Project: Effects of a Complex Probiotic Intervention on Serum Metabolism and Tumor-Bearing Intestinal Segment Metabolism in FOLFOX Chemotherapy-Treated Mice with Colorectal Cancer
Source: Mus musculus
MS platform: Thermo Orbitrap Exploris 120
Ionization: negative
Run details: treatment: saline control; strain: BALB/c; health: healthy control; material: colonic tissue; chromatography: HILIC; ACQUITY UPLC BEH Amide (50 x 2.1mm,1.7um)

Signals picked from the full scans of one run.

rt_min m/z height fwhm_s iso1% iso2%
3.36 284.016 8.8e5 5 - -
3.36 155.020 8.1e5 3 - -
3.36 99.008 7.7e5 8 - -
3.36 545.971 7.6e5 12 - -
3.36 173.008 7.2e5 5 - -
3.36 75.008 7.1e5 3 - -
3.36 208.985 6.7e5 3 - -
3.36 235.996 6.1e5 4 - -
3.36 272.016 5.7e5 3 - -
3.36 639.954 5.6e5 12 39 -
3.36 217.011 5.2e5 3 - -
3.36 154.036 3.7e5 4 - -
3.36 94.980 3.1e5 5 - -
3.36 687.458 2.0e5 3 - -
3.36 593.475 1.8e5 3 - -
3.36 604.466 1.6e5 3 - -
3.36 163.024 1.6e5 4 - -
3.36 468.043 1.6e5 4 - -
3.37 191.067 2.2e6 3 - -
3.37 328.983 2.1e6 15 - -
3.37 116.928 3.0e5 11 - -
3.37 72.993 1.9e5 3 - -
3.38 131.046 8.9e5 3 - -
3.38 131.034 3.2e5 2 - -
3.38 142.995 3.2e5 13 - -
3.38 198.049 2.9e5 5 - -
3.38 100.985 1.8e5 9 - -
3.39 220.118 1.6e6 3 - -
3.39 316.042 1.5e6 4 10 -
3.39 129.019 1.2e6 5 - -
3.39 429.036 4.6e5 3 - -
3.39 146.082 4.3e5 3 - -
3.39 85.029 4.3e5 3 - -
3.39 347.032 4.3e5 3 - -
3.39 692.936 3.9e5 11 - -
3.39 302.121 3.3e5 3 - -
3.39 654.093 2.7e5 3 - -
3.39 466.127 2.6e5 3 - -
3.39 112.985 2.4e5 8 - -
3.39 171.006 2.2e5 6 - -
3.39 253.022 1.9e5 6 - -
3.39 572.091 1.9e5 3 - -
3.40 565.966 6.3e5 12 - -
3.40 868.923 3.7e5 11 22 -
3.40 659.949 2.9e5 10 - -
3.40 681.958 2.6e5 13 - -
3.40 630.929 2.5e5 8 - -
3.40 271.021 2.4e5 5 - -
3.40 728.877 1.9e5 7 - -
3.40 475.948 1.7e5 7 - -
3.40 810.881 1.6e5 9 - -
3.41 246.980 2.0e6 12 - -
3.41 598.953 1.3e6 11 - -
3.41 557.951 6.6e5 9 - -
3.41 704.917 5.3e5 10 21 -
3.41 610.933 4.4e5 8 - -
3.41 651.935 3.7e5 12 - -
3.41 569.932 3.5e5 8 - -
3.41 802.951 3.4e5 12 - -
3.41 658.972 2.7e5 13 - -
3.41 671.931 2.6e5 7 - -
3.41 483.964 2.3e5 9 - -
3.41 259.129 2.2e5 3 - -
3.41 546.472 2.2e5 8 56 -
3.41 566.468 2.1e5 8 - -
3.41 745.917 1.9e5 7 - -
3.41 599.453 1.8e5 9 - -
3.41 329.987 1.8e5 11 - -
3.41 540.911 1.8e5 8 - -
3.41 548.927 1.8e5 8 - -
3.41 581.912 1.7e5 7 - -
3.41 744.910 1.6e5 9 - -
3.42 532.981 1.4e6 13 - -
3.42 450.978 1.4e6 11 - -
3.42 614.984 1.2e6 15 - -
3.42 121.029 1.0e6 4 - -
3.42 504.969 4.9e5 10 - -
3.42 618.949 4.4e5 9 - -
3.42 786.920 4.4e5 11 32 -
3.42 577.946 4.3e5 8 - -
3.42 524.966 4.3e5 10 - -
3.42 720.949 3.5e5 13 - -
3.42 536.946 3.2e5 8 - -
3.42 352.944 2.5e5 9 - -
3.42 663.915 2.3e5 8 - -
3.42 558.452 2.1e5 7 - -
3.42 573.954 1.6e5 7 - -
3.44 239.076 6.4e5 3 - -
3.44 622.914 4.6e5 9 - -
3.44 232.093 3.5e5 4 - -
3.44 202.083 2.4e5 3 - -
3.44 589.928 2.3e5 8 - -
3.44 249.996 2.3e5 3 - -
3.44 242.051 2.0e5 3 - -
3.45 156.027 1.5e6 3 - -
3.45 320.033 3.0e5 2 - -
3.45 238.030 2.6e5 3 - -
3.45 309.039 2.1e5 3 - -
3.45 241.093 1.7e5 6 - -
3.45 606.939 1.6e5 9 - -
3.46 368.975 9.8e5 11 11 -
3.46 516.950 8.6e5 10 - -
3.46 638.945 5.2e5 10 - -
3.46 434.947 4.3e5 10 - -
3.46 528.930 2.7e5 9 - -
3.46 556.942 2.0e5 9 - -
3.46 451.982 1.5e5 10 - -
3.47 286.973 5.7e5 11 - -
3.47 161.056 5.5e5 3 - -
3.47 101.980 4.6e5 11 - -
3.47 204.970 3.6e5 10 - -
3.47 672.968 2.5e5 15 - -
3.47 135.970 2.1e5 20 - -
3.47 361.064 1.8e5 4 - -
3.47 626.936 1.6e5 7 - -
3.48 344.957 2.9e5 15 - -
3.48 194.905 2.2e5 7 - -
3.48 614.929 1.7e5 7 - -
3.48 495.964 1.5e5 7 - -
3.49 101.024 2.3e6 4 4 -
3.49 105.037 8.0e5 3 - -
3.49 426.960 3.0e5 9 - -
3.49 164.038 2.9e5 4 - -
3.49 248.998 2.9e5 3 - -
3.49 548.955 2.1e5 9 - -
3.49 630.959 1.9e5 10 - -
3.49 331.001 1.8e5 3 - -
3.49 413.005 1.7e5 3 - -
3.49 166.996 1.7e5 3 - -
3.50 218.077 5.2e5 3 - -
3.50 204.033 3.9e5 2 - -
3.50 590.965 3.9e5 10 - -
3.50 508.963 3.6e5 9 15 -
3.50 466.952 2.0e5 9 - -
3.51 236.004 3.3e5 13 - -
3.51 320.055 2.4e5 7 - -
3.51 273.120 2.4e5 2 - -
3.51 389.999 2.4e5 9 - -
3.52 161.045 1.3e6 4 7 -
3.52 390.100 8.1e5 3 13 -
3.52 472.104 3.0e5 3 - -
3.54 167.043 1.5e6 4 4 -
3.54 309.067 1.2e6 5 8 -
3.54 473.073 1.2e6 4 14 -
3.54 413.052 9.6e5 4 12 -
3.54 495.054 6.7e5 4 16 -
3.54 555.075 6.0e5 3 18 -
3.54 559.121 5.3e5 3 - -
3.54 571.129 4.8e5 3 - -
3.54 579.037 3.9e5 3 - -
3.54 499.099 3.7e5 3 - -
3.54 661.040 3.5e5 3 - -
3.54 581.102 3.0e5 3 - -
3.54 577.057 3.0e5 3 - -
3.54 497.034 2.7e5 3 - -
3.54 225.064 2.7e5 3 - -
3.54 637.079 2.7e5 3 - -
3.54 202.083 2.7e5 3 - -
3.54 743.043 2.2e5 3 - -
3.54 641.124 2.2e5 3 - -
3.54 286.101 2.2e5 3 - -
3.54 429.025 1.9e5 5 - -
3.54 683.022 1.8e5 3 - -
3.54 511.028 1.7e5 5 - -
3.54 270.038 1.7e5 9 - -
3.54 229.043 1.7e5 3 - -
3.54 519.015 1.6e5 3 - -
3.55 249.046 1.5e6 4 10 -
3.55 391.070 1.4e6 5 13 9
3.55 127.051 7.4e5 4 - -
3.55 477.118 6.1e5 3 - -
3.55 395.115 5.8e5 3 - -
3.55 329.027 3.8e5 4 - -
3.55 371.041 3.0e5 3 - -
3.55 289.039 2.8e5 3 - -
3.55 417.097 2.6e5 3 - -
3.55 335.094 2.2e5 3 - -
3.55 319.077 2.2e5 3 - -
3.55 146.059 1.6e5 3 - -
3.55 265.020 1.6e5 5 - -
3.55 347.022 1.6e5 8 - -
3.56 116.007 1.1e6 2 - -
3.56 346.053 7.4e5 6 11 -
3.56 102.056 7.3e5 3 - -
3.56 144.027 3.2e5 6 - -
3.56 142.998 2.6e5 6 - -
3.56 518.094 2.3e5 4 - -
3.56 436.091 2.1e5 3 - -
3.56 328.042 2.1e5 4 - -
3.56 268.040 2.0e5 5 - -
3.56 548.102 1.9e5 3 - -
3.56 600.097 1.5e5 3 - -
3.57 231.059 1.8e6 4 7 -
3.57 186.038 1.2e6 6 6 -
3.57 258.070 8.9e5 4 7 -
3.57 299.096 6.8e5 4 - -
3.57 432.046 4.0e5 7 - -
3.57 113.035 4.0e5 5 - -
3.57 350.043 3.1e5 6 - -
3.57 459.057 2.7e5 5 - -
3.57 290.022 2.4e5 6 - -
3.57 454.028 2.3e5 5 - -
3.57 372.025 2.2e5 7 - -
3.57 278.051 2.2e5 6 - -
3.57 514.049 2.2e5 5 - -
3.57 296.061 2.1e5 6 - -
3.57 295.051 2.1e5 6 - -
3.57 245.075 1.9e5 5 - -
3.57 108.093 1.8e5 3 - -
3.57 285.081 1.8e5 4 - -
3.57 463.102 1.7e5 4 - -
3.57 538.010 1.6e5 5 - -
3.57 620.013 1.5e5 5 - -
3.58 216.023 1.5e6 5 - -
3.58 213.048 6.2e5 6 - -
3.58 245.113 3.5e5 3 - -
3.58 259.104 2.9e5 3 - -
3.58 377.054 2.9e5 5 - -
3.58 235.030 2.6e5 6 - -
3.58 210.028 2.6e5 3 - -
3.58 399.036 2.0e5 5 - -
3.58 153.027 1.5e5 4 - -
3.59 197.033 2.0e6 3 - -
3.59 218.066 1.0e6 3 - -
3.59 445.130 2.8e5 9 - -
3.59 211.083 2.4e5 4 - -
3.60 188.067 4.0e5 3 - -
3.60 145.050 3.4e5 3 - -
3.62 243.061 1.9e5 3 - -
3.63 254.014 8.5e5 11 - -
3.63 241.011 6.5e5 3 - -
3.63 231.098 4.1e5 2 - -
3.63 345.069 2.2e5 6 - -
3.63 296.051 1.6e5 3 - -
3.64 77.054 8.3e5 3 - -
3.64 217.002 5.4e5 13 - -
3.64 120.038 3.2e5 3 - -
3.64 266.999 3.1e5 3 - -
3.64 262.954 2.9e5 15 - -
3.64 221.004 2.9e5 3 - -
3.64 102.027 2.7e5 7 - -
3.65 299.016 1.1e6 5 10 -
3.65 131.034 8.2e5 3 - -
3.65 215.032 8.1e5 2 - -
3.65 330.058 7.8e5 5 - -
3.65 349.053 4.4e5 6 - -
3.65 264.024 4.2e5 3 - -
3.65 346.028 2.9e5 3 - -
3.65 217.029 2.6e5 2 - -
3.65 283.028 2.4e5 5 - -
3.65 314.027 2.2e5 16 - -
3.65 208.985 2.0e5 3 - -
3.65 383.113 1.6e5 4 - -
3.65 156.005 1.6e5 38 - -
3.66 311.108 1.7e6 3 - -
3.66 253.008 1.7e6 5 - -
3.66 188.056 1.7e6 3 - -
3.66 362.084 1.2e6 3 - -
3.66 298.113 8.4e5 4 - -
3.66 99.008 7.6e5 5 - -
3.66 195.050 7.6e5 6 - -
3.66 225.061 3.5e5 3 - -
3.66 420.100 3.2e5 2 - -
3.66 164.011 2.7e5 5 - -
3.66 298.032 2.7e5 3 - -
3.66 258.145 2.6e5 3 - -
3.66 212.032 2.2e5 8 - -
3.66 274.990 2.2e5 4 - -
3.66 159.029 2.1e5 7 - -
3.66 317.001 2.1e5 3 - -
3.66 148.061 1.9e5 3 - -
3.66 328.235 1.9e5 109 - -
3.66 269.006 1.7e5 4 - -
3.67 73.029 2.2e6 5 3 -
3.67 753.280 2.0e6 2 25 -
3.67 359.118 8.5e5 3 - -
3.67 657.198 7.1e5 3 - -
3.67 76.039 7.1e5 3 - -
3.67 267.071 5.9e5 5 - -
3.67 402.163 4.8e5 4 - -
3.67 120.029 3.5e5 3 - -
3.67 693.259 3.1e5 3 - -
3.67 374.121 2.9e5 3 - -
3.67 338.097 2.8e5 4 - -
3.67 475.240 2.5e5 3 - -
3.67 388.147 2.4e5 4 - -
3.67 218.139 1.8e5 3 - -
3.68 171.006 1.6e6 5 - -
3.68 576.192 1.5e6 3 16 -
3.68 513.196 1.4e6 3 18 -
3.68 575.196 1.3e6 3 - -
3.68 318.095 1.3e6 3 - -
3.68 1089.401 1.1e6 3 45 -
3.68 1027.399 1.0e6 3 43 -
3.68 256.095 7.3e5 3 - -
3.68 361.136 6.9e5 3 - -
3.68 914.300 6.2e5 3 39 -
3.68 912.322 6.0e5 3 27 -
3.68 197.021 4.8e5 5 - -
3.68 257.042 4.4e5 3 - -
3.68 439.123 3.0e5 5 - -
3.68 1169.424 2.9e5 3 - -
3.68 732.343 2.7e5 3 - -
3.68 292.071 2.3e5 3 - -
3.68 557.186 2.0e5 2 - -
3.68 79.029 2.0e5 3 - -
3.68 618.238 1.5e5 3 - -
3.68 168.042 1.5e5 3 - -
3.69 770.298 6.7e5 3 26 -
3.69 187.108 5.7e5 3 - -
3.69 154.062 5.3e5 5 - -
3.69 155.020 5.2e5 5 - -
3.69 852.301 3.4e5 3 32 -
3.69 346.125 2.5e5 3 - -
3.69 816.303 2.3e5 3 - -
3.69 659.265 1.6e5 3 - -
3.70 210.053 8.9e5 3 - -
3.70 559.201 8.6e5 3 23 -
3.70 228.063 8.0e5 4 - -
3.70 595.199 7.6e5 4 25 -
3.70 180.054 6.2e5 3 - -
3.70 153.990 4.6e5 3 - -
3.70 414.092 4.5e5 5 - -
3.70 130.050 4.4e5 3 - -
3.70 400.097 3.9e5 5 - -
3.70 114.019 3.6e5 3 - -
3.70 253.049 3.1e5 4 - -
3.70 597.178 3.0e5 3 - -
3.70 818.282 2.7e5 3 - -
3.70 714.236 2.5e5 5 - -
3.70 611.172 2.0e5 3 - -
3.70 854.278 1.9e5 3 - -
3.70 354.071 1.6e5 4 - -
3.71 728.251 1.7e6 2 - -
3.71 147.029 1.6e6 5 7 -
3.71 431.142 2.8e5 4 - -
3.71 284.089 2.5e5 3 - -
3.71 156.029 1.6e5 3 - -
3.73 708.186 1.5e6 3 - -
3.73 227.043 9.5e5 3 - -
3.73 457.134 8.0e5 3 - -
3.73 943.306 7.9e5 2 - -
3.73 425.129 6.2e5 2 - -
3.73 177.040 6.0e5 5 - -
3.73 242.006 5.4e5 2 - -
3.73 231.061 4.8e5 3 - -
3.73 646.198 3.4e5 4 - -
3.73 662.167 2.2e5 4 - -
3.73 324.092 1.7e5 3 - -
3.73 556.127 1.6e5 3 - -
3.73 413.289 1.5e5 69 - -
3.74 562.089 2.3e6 3 - -
3.74 315.022 2.1e6 3 8 -
3.74 261.072 1.5e6 2 - -
3.74 135.980 1.3e6 3 - -
3.74 409.161 1.0e6 3 - -
3.74 640.184 8.0e5 4 - -
3.74 78.959 5.9e5 7 - -
3.74 215.045 5.0e5 3 - -
3.74 217.045 5.0e5 3 - -
3.74 351.035 3.3e5 3 - -
3.74 336.049 3.2e5 3 - -
3.74 78.960 2.5e5 4 - -
3.74 181.985 1.9e5 4 - -
3.74 140.011 1.9e5 3 - -
3.75 881.194 2.2e6 3 23 -
3.75 361.100 1.8e6 3 11 -
3.75 102.056 1.6e6 4 - -
3.75 151.056 1.4e6 4 - -
3.75 467.058 9.9e5 3 27 -
3.75 134.049 9.8e5 4 - -
3.75 903.176 8.5e5 3 26 -
3.75 1096.248 8.1e5 3 - -
3.75 367.114 7.8e5 3 - -
3.75 519.114 7.7e5 3 - -
3.75 107.066 7.5e5 4 - -
3.75 305.044 7.1e5 6 - -
3.75 152.995 6.6e5 5 - -
3.75 226.995 5.9e5 5 - -
3.75 682.113 5.2e5 3 - -
3.75 1118.228 4.4e5 3 - -
3.75 297.011 4.2e5 3 - -
3.75 897.167 3.0e5 3 - -
3.75 320.054 2.9e5 3 - -
3.75 919.148 2.9e5 3 - -
3.75 147.042 2.3e5 3 - -
3.75 283.033 2.2e5 4 - -
3.75 125.899 1.9e5 82 - -
3.75 404.088 1.9e5 4 - -
3.75 245.970 1.7e5 3 - -
3.76 389.096 2.0e6 3 6 -
3.76 315.080 1.8e6 4 - -
3.76 285.012 1.7e6 3 - -
3.76 304.060 1.6e6 7 12 -
3.76 321.093 1.5e6 3 5 -
3.76 688.121 1.4e6 3 20 -
3.76 620.119 1.1e6 3 20 -
3.76 399.056 7.6e5 3 - -
3.76 327.058 6.6e5 4 - -
3.76 626.133 5.2e5 3 - -
